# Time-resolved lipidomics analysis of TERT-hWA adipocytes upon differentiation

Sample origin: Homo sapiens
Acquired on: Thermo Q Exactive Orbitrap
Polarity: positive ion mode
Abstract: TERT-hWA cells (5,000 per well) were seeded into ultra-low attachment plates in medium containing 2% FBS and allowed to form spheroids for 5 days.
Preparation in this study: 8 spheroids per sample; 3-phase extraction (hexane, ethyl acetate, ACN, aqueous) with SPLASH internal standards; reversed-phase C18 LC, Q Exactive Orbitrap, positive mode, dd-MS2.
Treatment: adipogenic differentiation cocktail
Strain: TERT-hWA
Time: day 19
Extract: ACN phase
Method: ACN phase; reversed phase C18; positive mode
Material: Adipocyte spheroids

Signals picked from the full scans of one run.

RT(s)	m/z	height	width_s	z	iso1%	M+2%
435	448.401	5.5e4	40	-	-	-
435	759.504	3.5e4	16	-	-	-
435	252.181	3.2e4	64	-	-	-
435	400.234	3.0e4	64	-	-	-
435	340.358	2.7e4	19	-	-	-
438	1159.687	1.6e5	13	1	79	-
438	676.492	1.2e5	32	1	43	-
438	1138.759	1.1e5	11	-	-	-
438	548.829	7.5e4	364	-	-	-
438	708.821	5.7e4	305	-	-	-
438	276.181	3.4e4	59	-	-	-
438	350.823	2.9e4	21	-	-	-
438	374.254	2.6e4	83	-	-	-
440	446.888	6.1e4	310	-	-	-
440	582.863	3.5e4	35	-	-	-
440	326.269	2.9e4	48	-	-	-
443	422.882	1.5e5	350	-	-	-
443	490.870	1.2e5	363	-	-	-
443	520.437	1.0e5	48	1	29	-
443	437.876	8.0e4	353	-	-	-
443	698.793	5.7e4	361	-	-	-
443	641.838	5.1e4	305	-	-	-
443	776.808	4.6e4	232	-	-	-
443	400.904	4.4e4	283	-	-	-
443	631.492	4.3e4	24	-	-	-
443	752.792	4.1e4	85	-	-	-
443	497.259	3.2e4	19	-	-	-
443	272.945	3.2e4	64	-	-	-
446	548.468	1.2e5	42	-	-	-
446	572.847	9.7e4	380	-	-	-
446	818.782	4.8e4	230	-	-	-
446	447.315	3.8e4	29	-	-	-
446	469.295	3.6e4	29	-	-	-
446	776.580	3.6e4	11	-	-	-
446	844.795	3.1e4	69	-	-	-
446	290.160	3.0e4	112	-	-	-
448	915.670	1.7e5	21	1	59	19
448	534.396	1.2e5	11	-	-	-
448	510.357	7.8e4	27	-	-	-
448	750.795	6.3e4	313	-	-	-
448	376.379	5.9e4	40	-	-	-
448	352.248	3.3e4	72	-	-	-
448	352.103	3.1e4	24	-	-	-
448	635.879	3.1e4	21	-	-	-
448	453.862	3.0e4	48	-	-	-
448	259.153	2.6e4	53	-	-	-
451	859.607	1.1e5	37	1	57	-
451	535.456	3.8e4	29	-	-	-
451	469.365	3.1e4	32	-	-	-
451	411.173	3.1e4	88	-	-	-
451	427.381	2.9e4	13	-	-	-
454	896.798	5.1e4	171	-	-	-
454	489.877	3.0e4	32	-	-	-
454	368.872	2.8e4	29	-	-	-
456	605.477	1.0e5	13	-	-	-
456	571.379	5.3e4	11	-	-	-
456	762.821	3.9e4	165	-	-	-
456	344.207	3.0e4	61	-	-	-
456	381.189	2.7e4	24	-	-	-
459	626.845	7.2e4	302	-	-	-
459	472.438	7.0e4	27	-	-	-
459	766.779	4.2e4	91	-	-	-
459	324.275	2.6e4	29	-	-	-
462	505.863	7.4e4	251	-	-	-
462	281.165	3.3e4	104	-	-	-
462	298.347	3.3e4	29	-	-	-
462	283.176	2.7e4	56	-	-	-
464	692.836	1.6e5	248	-	-	-
464	778.539	1.2e5	19	1	35	33
464	604.438	8.2e4	11	-	-	-
464	514.876	4.7e4	238	-	-	-
464	541.451	3.2e4	56	-	-	-
467	534.453	9.0e4	45	-	-	-
467	616.817	6.2e4	313	-	-	-
467	549.472	5.6e4	37	-	-	-
467	307.190	4.3e4	42	-	-	-
467	464.323	3.0e4	19	-	-	-
467	974.815	2.9e4	27	-	-	-
467	319.285	2.5e4	29	-	-	-
470	764.545	5.2e4	11	-	-	-
470	964.787	4.1e4	77	-	-	-
470	886.770	3.5e4	85	-	-	-
470	273.139	2.7e4	29	-	-	-
470	283.116	2.5e4	24	-	-	-
472	682.807	8.2e4	251	-	-	-
472	728.524	5.6e4	32	-	-	-
472	385.873	3.0e4	64	-	-	-
472	265.143	2.7e4	29	-	-	-
472	432.281	2.6e4	32	-	-	-
475	499.319	1.5e5	32	1	37	-
475	463.319	8.4e4	48	-	-	-
478	853.483	1.5e5	11	1	35	-
478	589.390	1.1e5	11	-	-	-
478	575.505	9.1e4	19	-	-	-
478	857.516	8.5e4	13	-	-	-
478	835.535	5.9e4	11	-	-	-
478	448.437	4.9e4	29	-	-	-
478	628.196	3.4e4	59	-	-	-
478	316.285	2.8e4	24	-	-	-
478	432.919	2.4e4	29	-	-	-
480	618.451	7.3e4	11	-	-	-
480	317.136	3.0e4	21	-	-	-
480	476.907	3.0e4	13	-	-	-
480	326.269	2.9e4	30	-	-	-
483	902.577	8.4e4	13	-	-	-
483	322.296	3.1e4	24	-	-	-
488	308.207	3.1e4	30	-	-	-
488	582.864	2.9e4	19	-	-	-
488	344.035	2.4e4	32	-	-	-
491	544.458	1.8e5	22	1	36	-
491	804.555	1.5e5	22	1	53	-
491	537.357	1.0e5	19	-	-	-
491	638.443	4.3e4	13	-	-	-
491	408.919	3.8e4	240	-	-	-
494	756.480	1.5e5	16	1	38	-
494	778.462	9.5e4	16	-	-	-
494	760.514	6.0e4	37	-	-	-
494	738.530	5.7e4	11	-	-	-
497	686.183	1.4e5	16	1	63	39
497	784.514	5.4e4	11	-	-	-
497	268.155	5.0e4	281	-	-	-
499	393.340	5.3e4	22	-	-	-
499	445.335	4.2e4	16	-	-	-
499	349.061	4.1e4	85	-	-	-
502	654.248	1.7e5	19	1	63	39
502	371.101	4.0e4	24	-	-	-
502	844.795	3.3e4	30	-	-	-
502	280.212	3.2e4	48	-	-	-
502	284.222	2.7e4	45	-	-	-
505	497.361	5.9e4	35	-	-	-
505	385.154	3.2e4	27	-	-	-
505	325.200	3.1e4	32	-	-	-
507	853.563	6.0e4	11	-	-	-
507	475.379	5.7e4	32	-	-	-
507	834.766	3.4e4	163	-	-	-
507	319.224	2.7e4	35	-	-	-
510	830.577	9.1e4	11	-	-	-
510	381.341	3.0e4	19	-	-	-
510	328.248	3.0e4	67	-	-	-
513	576.466	1.3e5	16	1	35	-
513	730.471	8.3e4	21	1	44	-
515	724.508	1.1e5	19	1	39	-
515	569.385	7.5e4	16	-	-	-
515	679.450	6.0e4	16	-	-	-
515	888.496	5.1e4	21	-	-	-
515	696.476	4.9e4	13	-	-	-
515	803.543	3.8e4	58	-	-	-
515	265.180	3.6e4	72	-	-	-
515	257.137	2.9e4	120	-	-	-
515	279.180	2.6e4	40	-	-	-
518	806.570	9.8e4	40	1	51	-
518	730.592	7.0e4	11	-	-	-
518	272.150	5.2e4	267	-	-	-
518	251.164	4.3e4	299	-	-	-
518	327.382	3.0e4	125	-	-	-
520	794.492	9.1e4	24	-	-	-
520	704.459	3.7e4	16	-	-	-
520	259.206	3.6e4	91	-	-	-
520	392.265	3.5e4	69	-	-	-
523	874.558	9.9e4	19	1	40	-
523	800.443	6.6e4	11	-	-	-
523	290.160	4.2e4	86	-	-	-
523	404.410	4.1e4	29	-	-	-
523	276.181	3.9e4	107	-	-	-
523	479.394	3.8e4	64	-	-	-
523	292.212	3.5e4	29	-	-	-
523	411.173	3.3e4	51	-	-	-
526	732.457	1.3e5	13	1	39	-
526	787.619	1.2e5	13	-	-	-
526	922.501	1.1e5	13	-	-	-
526	633.507	8.6e4	13	-	-	-
526	738.507	7.4e4	13	-	-	-
526	844.484	7.1e4	11	-	-	-
526	777.539	6.7e4	13	-	-	-
526	768.495	6.2e4	16	-	-	-
526	778.538	5.6e4	35	-	-	-
526	336.238	4.7e4	227	-	-	-
526	299.147	4.6e4	227	-	-	-
526	299.258	4.4e4	267	-	-	-
526	406.244	3.8e4	219	-	-	-
526	400.233	3.5e4	72	-	-	-
526	312.326	3.4e4	29	-	-	-
526	294.192	3.3e4	45	-	-	-
526	288.254	3.1e4	43	-	-	-
528	608.468	6.2e4	11	-	-	-
528	393.288	4.9e4	40	-	-	-
528	330.264	3.8e4	133	-	-	-
528	546.344	3.5e4	101	-	-	-
528	320.244	3.4e4	96	-	-	-
528	366.264	3.2e4	115	-	-	-
528	313.236	3.2e4	128	-	-	-
528	343.173	3.0e4	67	-	-	-
528	283.116	3.0e4	32	-	-	-
531	283.191	3.3e4	181	-	-	-
531	374.254	3.3e4	72	-	-	-
534	792.576	1.0e5	19	1	52	-
534	878.576	7.5e4	11	-	-	-
534	265.143	2.6e4	40	-	-	-
536	481.474	6.3e4	16	-	-	-
536	327.178	3.4e4	160	-	-	-
